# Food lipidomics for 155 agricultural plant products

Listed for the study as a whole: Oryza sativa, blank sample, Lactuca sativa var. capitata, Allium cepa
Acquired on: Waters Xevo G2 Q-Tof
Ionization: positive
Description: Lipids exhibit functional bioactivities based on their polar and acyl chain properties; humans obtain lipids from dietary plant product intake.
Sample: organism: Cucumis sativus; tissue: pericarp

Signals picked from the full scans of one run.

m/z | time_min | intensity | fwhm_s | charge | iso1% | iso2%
725.684 | 6.47 | 4.1e2 | 5 | - | - | -
409.383 | 6.48 | 1.1e3 | 6 | - | - | -
757.588 | 6.48 | 6.8e2 | 13 | - | - | -
894.518 | 6.48 | 6.4e2 | 12 | - | - | -
826.705 | 6.48 | 6.0e2 | 4 | - | - | -
846.708 | 6.49 | 1.2e3 | 6 | 1 | 57 | -
581.435 | 6.49 | 9.5e2 | 10 | - | - | -
535.429 | 6.49 | 6.7e2 | 8 | - | - | -
786.596 | 6.49 | 6.5e2 | 10 | - | - | -
900.738 | 6.49 | 4.3e2 | 5 | - | - | -
671.465 | 6.51 | 4.9e2 | 14 | - | - | -
190.955 | 6.54 | 1.5e3 | 8 | - | - | -
878.654 | 6.54 | 9.3e2 | 8 | - | - | -
869.684 | 6.54 | 7.4e2 | 8 | - | - | -
957.759 | 6.54 | 7.1e2 | 8 | - | - | -
781.542 | 6.54 | 5.4e2 | 8 | - | - | -
830.681 | 6.54 | 5.3e2 | 7 | - | - | -
724.659 | 6.54 | 4.4e2 | 9 | - | - | -
685.606 | 6.54 | 4.4e2 | 8 | - | - | -
958.786 | 6.54 | 4.3e2 | 6 | - | - | -
781.649 | 6.54 | 3.8e2 | 7 | - | - | -
749.637 | 6.55 | 1.3e3 | 8 | - | - | -
695.628 | 6.55 | 9.6e2 | 7 | - | - | -
780.623 | 6.55 | 6.1e2 | 10 | 1 | 69 | -
955.777 | 6.55 | 3.6e2 | 9 | - | - | -
694.636 | 6.57 | 1.4e3 | 8 | - | - | -
885.700 | 6.57 | 9.9e2 | 8 | - | - | -
884.711 | 6.57 | 9.2e2 | 9 | - | - | -
689.488 | 6.57 | 7.1e2 | 9 | - | - | -
171.150 | 6.57 | 6.3e2 | 5 | - | - | -
715.519 | 6.57 | 4.6e2 | 10 | - | - | -
956.771 | 6.57 | 4.5e2 | 7 | - | - | -
896.701 | 6.59 | 7.8e2 | 11 | - | - | -
1060.849 | 6.59 | 6.0e2 | 5 | - | - | -
581.479 | 6.59 | 5.8e2 | 11 | - | - | -
908.728 | 6.59 | 5.4e2 | 4 | - | - | -
673.482 | 6.59 | 4.2e2 | 11 | - | - | -
785.574 | 6.59 | 3.7e2 | 5 | - | - | -
714.502 | 6.61 | 1.2e3 | 21 | - | - | -
1466.022 | 6.61 | 5.7e2 | 7 | - | - | -
1446.931 | 6.61 | 1.0e3 | 4 | - | - | -
589.514 | 6.61 | 5.9e2 | 5 | - | - | -
896.727 | 6.61 | 5.8e2 | 10 | - | - | -
575.494 | 6.61 | 4.6e2 | 4 | - | - | -
736.661 | 6.61 | 4.0e2 | 4 | - | - | -
410.384 | 6.61 | 4.0e2 | 3 | - | - | -
429.322 | 6.61 | 3.5e2 | 8 | - | - | -
114.087 | 6.61 | 3.4e2 | 7 | - | - | -
1032.803 | 6.62 | 1.5e3 | 4 | - | - | -
844.676 | 6.62 | 1.4e3 | 5 | 1 | 78 | -
780.546 | 6.62 | 1.2e3 | 20 | 1 | 63 | -
749.642 | 6.62 | 9.5e2 | 2 | - | - | -
740.679 | 6.62 | 6.8e2 | 3 | - | - | -
1467.928 | 6.62 | 6.3e2 | 8 | - | - | -
139.122 | 6.62 | 4.2e2 | 12 | - | - | -
1445.945 | 6.63 | 1.4e3 | 8 | 1 | 70 | 26
778.539 | 6.63 | 9.1e2 | 4 | - | - | -
894.535 | 6.63 | 8.5e2 | 5 | - | - | -
713.503 | 6.63 | 8.0e2 | 9 | - | - | -
1467.959 | 6.63 | 6.2e2 | 5 | 1 | 60 | -
695.471 | 6.63 | 5.6e2 | 4 | - | - | -
907.512 | 6.63 | 5.3e2 | 5 | - | - | -
555.458 | 6.63 | 4.3e2 | 5 | - | - | -
884.728 | 6.64 | 1.5e3 | 4 | 1 | 66 | -
872.723 | 6.64 | 1.3e3 | 10 | - | - | -
689.500 | 6.64 | 7.3e2 | 4 | - | - | -
908.524 | 6.64 | 6.2e2 | 4 | - | - | -
392.280 | 6.64 | 4.1e2 | 3 | - | - | -
754.729 | 6.64 | 3.8e2 | 3 | - | - | -
170.152 | 6.64 | 3.6e2 | 8 | - | - | -
1033.808 | 6.64 | 1.1e3 | 3 | 1 | 38 | -
713.488 | 6.64 | 1.0e3 | 15 | - | - | -
892.532 | 6.64 | 7.8e2 | 2 | - | - | -
783.643 | 6.64 | 7.7e2 | 9 | - | - | -
826.693 | 6.64 | 5.7e2 | 6 | - | - | -
874.712 | 6.64 | 5.2e2 | 3 | - | - | -
897.716 | 6.64 | 3.9e2 | 2 | - | - | -
125.108 | 6.65 | 4.9e2 | 20 | - | - | -
783.664 | 6.65 | 4.5e2 | 4 | - | - | -
925.771 | 6.65 | 4.4e2 | 6 | - | - | -
716.526 | 6.65 | 4.1e2 | 4 | 1 | 67 | -
708.668 | 6.66 | 8.6e2 | 3 | - | - | -
1077.849 | 6.66 | 5.0e2 | 4 | - | - | -
904.764 | 6.66 | 4.4e2 | 4 | - | - | -
903.768 | 6.66 | 4.3e2 | 4 | - | - | -
882.679 | 6.66 | 4.0e2 | 4 | - | - | -
768.662 | 6.66 | 3.5e2 | 4 | - | - | -
894.546 | 6.67 | 9.4e2 | 4 | - | - | -
149.020 | 6.67 | 6.8e2 | 9 | - | - | -
536.437 | 6.67 | 5.9e2 | 3 | - | - | -
575.513 | 6.67 | 5.7e2 | 4 | - | - | -
847.693 | 6.67 | 5.0e2 | 3 | - | - | -
874.754 | 6.67 | 4.2e2 | 3 | - | - | -
573.487 | 6.67 | 3.7e2 | 2 | - | - | -
759.569 | 6.68 | 9.1e2 | 10 | - | - | -
129.102 | 6.68 | 4.1e2 | 4 | - | - | -
902.779 | 6.68 | 8.8e2 | 4 | - | - | -
1460.978 | 6.68 | 7.4e2 | 5 | - | - | -
887.731 | 6.68 | 6.4e2 | 2 | - | - | -
910.748 | 6.68 | 4.9e2 | 4 | - | - | -
922.768 | 6.68 | 4.9e2 | 3 | 1 | 49 | -
710.469 | 6.69 | 1.3e3 | 2 | - | - | -
708.683 | 6.69 | 9.1e2 | 2 | 1 | 49 | -
427.373 | 6.69 | 6.4e2 | 3 | - | - | -
581.470 | 6.69 | 6.1e2 | 8 | - | - | -
716.509 | 6.69 | 5.2e2 | 2 | - | - | -
552.535 | 6.69 | 4.5e2 | 2 | - | - | -
693.443 | 6.69 | 4.4e2 | 7 | - | - | -
867.681 | 6.69 | 4.4e2 | 4 | - | - | -
595.477 | 6.69 | 3.9e2 | 11 | - | - | -
535.420 | 6.69 | 5.3e2 | 2 | - | - | -
170.129 | 6.70 | 1.2e3 | 32 | - | - | -
183.145 | 6.70 | 1.1e3 | 2 | - | - | -
921.753 | 6.70 | 8.7e2 | 3 | - | - | -
888.763 | 6.70 | 5.7e2 | 6 | - | - | -
778.552 | 6.70 | 4.9e2 | 2 | - | - | -
167.035 | 6.70 | 4.2e2 | 9 | - | - | -
188.964 | 6.70 | 4.2e2 | 4 | - | - | -
897.724 | 6.70 | 3.6e2 | 2 | - | - | -
862.750 | 6.70 | 9.0e2 | 2 | - | - | -
689.476 | 6.70 | 7.5e2 | 2 | - | - | -
111.091 | 6.70 | 5.0e2 | 2 | - | - | -
910.775 | 6.70 | 4.6e2 | 1 | - | - | -
1077.831 | 6.70 | 4.2e2 | 2 | - | - | -
1469.941 | 6.70 | 3.9e2 | 5 | - | - | -
170.131 | 6.70 | 1.0e3 | 2 | - | - | -
536.513 | 6.70 | 7.4e2 | 2 | - | - | -
912.754 | 6.70 | 6.5e2 | 1 | - | - | -
1027.823 | 6.70 | 6.3e2 | 4 | - | - | -
1032.787 | 6.70 | 5.5e2 | 2 | - | - | -
695.452 | 6.71 | 1.1e3 | 2 | - | - | -
715.504 | 6.71 | 6.9e2 | 6 | - | - | -
886.770 | 6.71 | 6.7e2 | 2 | - | - | -
871.697 | 6.71 | 5.5e2 | 2 | - | - | -
760.577 | 6.71 | 3.6e2 | 1 | - | - | -
750.621 | 6.71 | 1.2e3 | 2 | - | - | -
884.723 | 6.71 | 8.7e2 | 4 | - | - | -
894.572 | 6.71 | 4.4e2 | 2 | - | - | -
886.711 | 6.71 | 3.8e2 | 3 | - | - | -
593.469 | 6.71 | 3.7e2 | 6 | - | - | -
1461.961 | 6.71 | 3.5e2 | 2 | - | - | -
1026.823 | 6.72 | 1.2e3 | 3 | - | - | -
1467.940 | 6.72 | 4.8e2 | 2 | - | - | -
909.534 | 6.72 | 4.7e2 | 3 | - | - | -
844.629 | 6.72 | 4.2e2 | 2 | - | - | -
785.552 | 6.72 | 4.1e2 | 1 | - | - | -
573.477 | 6.72 | 3.9e2 | 3 | - | - | -
710.463 | 6.72 | 1.0e3 | 1 | - | - | -
392.286 | 6.72 | 6.1e2 | 4 | - | - | -
870.606 | 6.72 | 5.8e2 | 2 | - | - | -
139.122 | 6.72 | 3.9e2 | 5 | - | - | -
765.635 | 6.72 | 3.4e2 | 3 | - | - | -
554.436 | 6.73 | 8.4e2 | 3 | - | - | -
912.740 | 6.73 | 5.1e2 | 2 | - | - | -
338.338 | 6.73 | 4.7e2 | 3 | - | - | -
694.442 | 6.73 | 4.4e2 | 2 | - | - | -
715.482 | 6.73 | 4.0e2 | 2 | - | - | -
846.693 | 6.73 | 3.8e2 | 3 | - | - | -
785.586 | 6.73 | 3.6e2 | 3 | - | - | -
757.559 | 6.73 | 8.9e2 | 5 | - | - | -
128.103 | 6.73 | 7.3e2 | 3 | - | - | -
857.695 | 6.73 | 6.7e2 | 3 | - | - | -
594.469 | 6.73 | 4.8e2 | 3 | - | - | -
751.614 | 6.73 | 4.6e2 | 1 | - | - | -
786.588 | 6.73 | 4.5e2 | 2 | - | - | -
874.746 | 6.74 | 6.4e2 | 3 | - | - | -
921.741 | 6.74 | 6.1e2 | 2 | - | - | -
784.607 | 6.74 | 3.5e2 | 3 | - | - | -
535.507 | 6.74 | 1.3e3 | 5 | - | - | -
784.573 | 6.74 | 9.4e2 | 1 | - | - | -
427.379 | 6.74 | 5.9e2 | 4 | - | - | -
536.502 | 6.74 | 4.5e2 | 2 | - | - | -
760.574 | 6.74 | 3.7e2 | 2 | - | - | -
450.359 | 6.74 | 3.7e2 | 4 | - | - | -
147.934 | 6.75 | 8.6e2 | 3 | - | - | -
882.660 | 6.75 | 6.3e2 | 2 | - | - | -
883.708 | 6.75 | 4.5e2 | 2 | - | - | -
872.711 | 6.75 | 1.1e3 | 3 | - | - | -
695.466 | 6.75 | 7.9e2 | 3 | - | - | -
895.559 | 6.75 | 5.0e2 | 4 | - | - | -
575.499 | 6.75 | 4.6e2 | 4 | - | - | -
885.723 | 6.75 | 4.3e2 | 5 | - | - | -
188.959 | 6.75 | 1.0e3 | 2 | - | - | -
758.522 | 6.75 | 6.5e2 | 3 | - | - | -
781.570 | 6.75 | 4.8e2 | 3 | - | - | -
930.612 | 6.75 | 3.9e2 | 3 | - | - | -
1467.990 | 6.75 | 3.8e2 | 2 | - | - | -
893.560 | 6.76 | 1.1e3 | 1 | - | - | -
850.616 | 6.76 | 7.8e2 | 4 | - | - | -
1460.980 | 6.76 | 6.7e2 | 1 | - | - | -
783.567 | 6.76 | 3.5e2 | 4 | - | - | -
128.106 | 6.76 | 9.8e2 | 11 | - | - | -
693.440 | 6.76 | 6.3e2 | 1 | - | - | -
907.525 | 6.76 | 6.3e2 | 3 | - | - | -
780.569 | 6.76 | 5.6e2 | 1 | - | - | -
810.676 | 6.76 | 5.0e2 | 3 | - | - | -
149.931 | 6.77 | 1.3e3 | 13 | - | - | -
782.576 | 6.77 | 7.6e2 | 4 | - | - | -
892.529 | 6.77 | 7.5e2 | 2 | - | - | -
536.437 | 6.77 | 4.0e2 | 4 | - | - | -
687.556 | 6.77 | 3.8e2 | 2 | - | - | -
851.611 | 6.77 | 9.4e2 | 2 | - | - | -
689.491 | 6.77 | 9.2e2 | 9 | - | - | -
957.773 | 6.77 | 4.9e2 | 2 | 1 | 94 | -
1060.819 | 6.77 | 3.7e2 | 4 | - | - | -
908.013 | 6.77 | 3.6e2 | 2 | - | - | -
183.149 | 6.78 | 8.2e2 | 17 | - | - | -
554.445 | 6.78 | 8.2e2 | 3 | - | - | -
715.506 | 6.78 | 6.8e2 | 2 | - | - | -
687.611 | 6.78 | 6.3e2 | 2 | - | - | -
599.500 | 6.78 | 3.7e2 | 2 | - | - | -
873.581 | 6.78 | 1.6e3 | 4 | - | - | -
149.022 | 6.78 | 8.5e2 | 3 | - | - | -
551.415 | 6.78 | 6.3e2 | 2 | - | - | -
781.558 | 6.78 | 6.2e2 | 2 | - | - | -
895.539 | 6.78 | 5.6e2 | 3 | - | - | -
338.342 | 6.78 | 4.9e2 | 2 | - | - | -
558.508 | 6.78 | 4.6e2 | 3 | - | - | -
594.482 | 6.78 | 3.5e2 | 4 | - | - | -
719.464 | 6.79 | 4.0e2 | 2 | - | - | -
786.585 | 6.79 | 4.0e2 | 2 | - | - | -
763.666 | 6.79 | 3.9e2 | 6 | - | - | -
710.473 | 6.79 | 1.1e3 | 4 | - | - | -
780.542 | 6.79 | 9.8e2 | 2 | - | - | -
882.685 | 6.79 | 7.8e2 | 4 | - | - | -
856.665 | 6.79 | 6.4e2 | 4 | - | - | -
199.162 | 6.79 | 5.6e2 | 2 | - | - | -
670.637 | 6.79 | 5.2e2 | 4 | - | - | -
170.127 | 6.79 | 1.2e3 | 5 | - | - | -
1053.844 | 6.79 | 6.7e2 | 1 | - | - | -
573.493 | 6.79 | 5.5e2 | 4 | - | - | -
156.137 | 6.79 | 4.5e2 | 4 | - | - | -
1468.973 | 6.79 | 3.7e2 | 2 | - | - | -
409.387 | 6.80 | 6.4e2 | 1 | - | - | -
1441.965 | 6.80 | 6.2e2 | 1 | - | - | -
909.021 | 6.80 | 4.2e2 | 2 | - | - | -
1469.953 | 6.80 | 7.0e2 | 3 | - | - | -
898.732 | 6.80 | 5.9e2 | 5 | - | - | -
536.513 | 6.80 | 5.0e2 | 2 | - | - | -
1059.802 | 6.80 | 4.4e2 | 2 | - | - | -
696.467 | 6.80 | 4.4e2 | 4 | - | - | -
885.547 | 6.80 | 3.6e2 | 3 | - | - | -
188.957 | 6.81 | 1.3e3 | 10 | - | - | -
1438.975 | 6.81 | 1.3e3 | 4 | - | - | -
907.499 | 6.81 | 4.7e2 | 2 | - | - | -
183.141 | 6.81 | 3.9e2 | 2 | - | - | -
1009.795 | 6.81 | 3.7e2 | 2 | - | - | -
760.574 | 6.81 | 3.5e2 | 2 | - | - | -
409.375 | 6.81 | 9.2e2 | 4 | - | - | -
1445.952 | 6.81 | 7.9e2 | 4 | - | - | -
691.519 | 6.81 | 7.7e2 | 2 | - | - | -
687.596 | 6.81 | 6.8e2 | 3 | 1 | 40 | -
171.147 | 6.81 | 5.6e2 | 3 | - | - | -
671.454 | 6.81 | 5.6e2 | 6 | - | - | -
708.650 | 6.81 | 4.8e2 | 4 | - | - | -
893.552 | 6.82 | 1.1e3 | 3 | - | - | -
713.482 | 6.82 | 1.0e3 | 4 | - | - | -
536.504 | 6.82 | 5.5e2 | 2 | - | - | -
1470.975 | 6.82 | 5.1e2 | 8 | - | - | -
1448.006 | 6.82 | 4.6e2 | 2 | - | - | -
1052.848 | 6.82 | 1.5e3 | 4 | - | - | -
714.504 | 6.82 | 1.4e3 | 3 | - | - | -
169.136 | 6.82 | 1.1e3 | 3 | - | - | -
1448.977 | 6.82 | 9.1e2 | 3 | 1 | 56 | -
1060.834 | 6.82 | 6.1e2 | 3 | 1 | 61 | -
1468.011 | 6.82 | 5.9e2 | 3 | - | - | -
593.464 | 6.82 | 5.4e2 | 3 | - | - | -
748.673 | 6.82 | 4.7e2 | 4 | - | - | -
759.571 | 6.83 | 7.8e2 | 7 | - | - | -
749.622 | 6.83 | 7.1e2 | 2 | - | - | -
595.483 | 6.83 | 6.4e2 | 3 | - | - | -
704.626 | 6.83 | 5.6e2 | 2 | - | - | -
887.738 | 6.83 | 4.1e2 | 3 | - | - | -
1050.849 | 6.83 | 3.5e2 | 2 | - | - | -
1439.982 | 6.84 | 1.1e3 | 6 | - | - | -
778.539 | 6.84 | 8.0e2 | 9 | 1 | 56 | -
907.527 | 6.84 | 7.6e2 | 2 | 1 | 88 | -
207.162 | 6.84 | 5.9e2 | 2 | - | - | -
886.751 | 6.84 | 5.5e2 | 2 | - | - | -
874.596 | 6.84 | 5.5e2 | 2 | - | - | -
427.377 | 6.84 | 5.4e2 | 3 | - | - | -
872.681 | 6.84 | 4.9e2 | 3 | - | - | -
671.567 | 6.84 | 4.6e2 | 5 | - | - | -
580.466 | 6.84 | 1.0e3 | 6 | - | - | -
535.513 | 6.84 | 6.1e2 | 2 | - | - | -
715.508 | 6.84 | 6.1e2 | 2 | - | - | -
170.155 | 6.84 | 3.7e2 | 8 | - | - | -
856.689 | 6.84 | 3.7e2 | 1 | - | - | -
870.598 | 6.84 | 3.5e2 | 4 | - | - | -
1054.852 | 6.85 | 8.1e2 | 1 | - | - | -
700.650 | 6.85 | 7.9e2 | 3 | - | - | -
581.468 | 6.85 | 6.8e2 | 3 | - | - | -
844.610 | 6.85 | 6.4e2 | 2 | - | - | -
862.690 | 6.85 | 4.6e2 | 4 | - | - | -
597.484 | 6.85 | 4.5e2 | 6 | - | - | -
594.466 | 6.85 | 4.3e2 | 5 | - | - | -
764.667 | 6.85 | 3.8e2 | 4 | - | - | -
756.543 | 6.85 | 1.6e3 | 3 | 1 | 48 | -
1447.947 | 6.85 | 1.1e3 | 3 | - | - | -
1470.904 | 6.85 | 3.5e2 | 3 | - | - | -
1448.996 | 6.86 | 1.1e3 | 1 | - | - | -
894.547 | 6.86 | 9.4e2 | 4 | - | - | -
750.628 | 6.86 | 7.5e2 | 2 | - | - | -
781.548 | 6.86 | 6.8e2 | 3 | - | - | -
111.092 | 6.86 | 6.0e2 | 3 | - | - | -
710.702 | 6.86 | 5.6e2 | 4 | - | - | -
872.696 | 6.86 | 5.5e2 | 7 | - | - | -
750.673 | 6.86 | 4.7e2 | 2 | - | - | -
898.713 | 6.86 | 1.1e3 | 3 | - | - | -
149.020 | 6.86 | 8.9e2 | 3 | - | - | -
690.520 | 6.86 | 8.1e2 | 2 | - | - | -
128.109 | 6.86 | 6.3e2 | 4 | - | - | -
409.387 | 6.86 | 7.3e2 | 2 | - | - | -
910.750 | 6.86 | 7.1e2 | 4 | 1 | 75 | -
860.701 | 6.86 | 6.6e2 | 4 | - | - | -
554.443 | 6.86 | 4.8e2 | 2 | - | - | -
717.671 | 6.86 | 4.6e2 | 3 | - | - | -
681.608 | 6.86 | 4.4e2 | 2 | - | - | -
190.957 | 6.87 | 9.9e2 | 11 | - | - | -
450.349 | 6.87 | 5.5e2 | 2 | - | - | -
552.421 | 6.87 | 4.3e2 | 5 | - | - | -
139.123 | 6.87 | 4.0e2 | 4 | - | - | -
758.564 | 6.87 | 1.6e3 | 13 | - | - | -
713.489 | 6.87 | 8.2e2 | 6 | - | - | -
575.503 | 6.87 | 5.0e2 | 2 | - | - | -
859.700 | 6.88 | 1.0e3 | 2 | - | - | -
595.482 | 6.88 | 7.3e2 | 4 | - | - | -
1470.953 | 6.88 | 6.8e2 | 3 | - | - | -
595.478 | 6.88 | 1.2e3 | 2 | - | - | -
898.733 | 6.88 | 8.8e2 | 4 | 1 | 48 | -
694.443 | 6.88 | 3.7e2 | 3 | - | - | -
908.254 | 6.89 | 1.3e3 | 3 | - | - | -
695.456 | 6.89 | 5.2e2 | 6 | - | - | -
715.520 | 6.89 | 5.0e2 | 6 | - | - | -
766.654 | 6.89 | 4.7e2 | 1 | - | - | -
778.496 | 6.89 | 4.3e2 | 1 | - | - | -
689.582 | 6.89 | 3.6e2 | 4 | - | - | -
784.545 | 6.89 | 3.5e2 | 2 | - | - | -
1463.962 | 6.89 | 9.7e2 | 2 | - | - | -
907.247 | 6.89 | 8.9e2 | 3 | - | - | -
553.437 | 6.89 | 8.8e2 | 6 | - | - | -
1034.812 | 6.89 | 7.6e2 | 2 | 1 | 77 | -
901.033 | 6.89 | 5.6e2 | 6 | - | - | -
673.583 | 6.89 | 4.9e2 | 2 | - | - | -
156.139 | 6.89 | 4.6e2 | 5 | - | - | -
1449.995 | 6.89 | 4.1e2 | 2 | - | - | -
1468.009 | 6.90 | 6.6e2 | 4 | - | - | -
786.596 | 6.90 | 6.3e2 | 8 | - | - | -
1447.979 | 6.90 | 8.0e2 | 4 | - | - | -
693.448 | 6.90 | 4.9e2 | 6 | - | - | -
688.564 | 6.90 | 4.7e2 | 1 | - | - | -
279.159 | 6.91 | 4.7e2 | 6 | - | - | -
597.498 | 6.91 | 3.7e2 | 4 | - | - | -
574.551 | 6.92 | 1.6e3 | 4 | - | - | -
898.706 | 6.92 | 9.8e2 | 7 | - | - | -
296.252 | 6.92 | 9.1e2 | 2 | - | - | -
139.120 | 6.92 | 5.9e2 | 5 | - | - | -
554.448 | 6.92 | 5.0e2 | 6 | - | - | -
886.626 | 6.92 | 3.7e2 | 3 | - | - | -
971.516 | 6.92 | 3.4e2 | 3 | - | - | -
873.574 | 6.93 | 1.3e3 | 7 | - | - | -
714.499 | 6.93 | 1.2e3 | 7 | - | - | -
486.766 | 6.93 | 7.3e2 | 5 | - | - | -
695.468 | 6.93 | 4.5e2 | 4 | - | - | -
922.685 | 6.94 | 1.5e3 | 5 | 1 | 85 | -
901.535 | 6.94 | 1.2e3 | 5 | 2 | 123 | -
970.533 | 6.94 | 4.8e2 | 4 | - | - | -
784.576 | 6.94 | 4.6e2 | 5 | - | - | -
779.558 | 6.94 | 4.5e2 | 4 | - | - | -
450.352 | 6.94 | 3.9e2 | 6 | - | - | -
1448.958 | 6.95 | 8.2e2 | 5 | - | - | -
1464.006 | 6.95 | 5.9e2 | 5 | - | - | -
137.108 | 6.95 | 3.8e2 | 3 | - | - | -
485.760 | 6.96 | 8.8e2 | 4 | - | - | -
574.563 | 6.96 | 6.9e2 | 2 | - | - | -
575.560 | 6.96 | 4.5e2 | 5 | - | - | -
923.762 | 6.96 | 4.3e2 | 4 | - | - | -
682.636 | 6.96 | 4.2e2 | 3 | - | - | -
596.483 | 6.96 | 3.5e2 | 2 | - | - | -
870.610 | 6.97 | 4.8e2 | 4 | - | - | -
888.715 | 6.97 | 3.7e2 | 3 | - | - | -
828.631 | 6.98 | 7.7e2 | 2 | - | - | -
425.371 | 6.98 | 6.5e2 | 6 | - | - | -
551.420 | 6.98 | 3.6e2 | 3 | - | - | -
720.632 | 6.98 | 6.6e2 | 2 | - | - | -
393.349 | 6.98 | 3.8e2 | 3 | - | - | -
170.128 | 6.98 | 1.3e3 | 18 | - | - | -
128.107 | 6.98 | 1.0e3 | 7 | - | - | -
713.499 | 6.98 | 6.7e2 | 2 | - | - | -
924.767 | 6.98 | 4.7e2 | 2 | - | - | -
715.436 | 6.98 | 4.5e2 | 2 | - | - | -
822.734 | 6.98 | 4.4e2 | 4 | - | - | -
892.520 | 6.98 | 4.1e2 | 5 | - | - | -
950.747 | 6.98 | 3.7e2 | 4 | - | - | -
886.749 | 6.99 | 1.3e3 | 4 | 1 | 51 | 28
595.488 | 6.99 | 9.5e2 | 4 | - | - | -
549.532 | 6.99 | 5.2e2 | 2 | - | - | -
898.728 | 6.99 | 5.1e2 | 2 | - | - | -
756.544 | 6.99 | 1.3e3 | 8 | 1 | 50 | -
710.471 | 6.99 | 1.3e3 | 14 | 1 | 65 | -
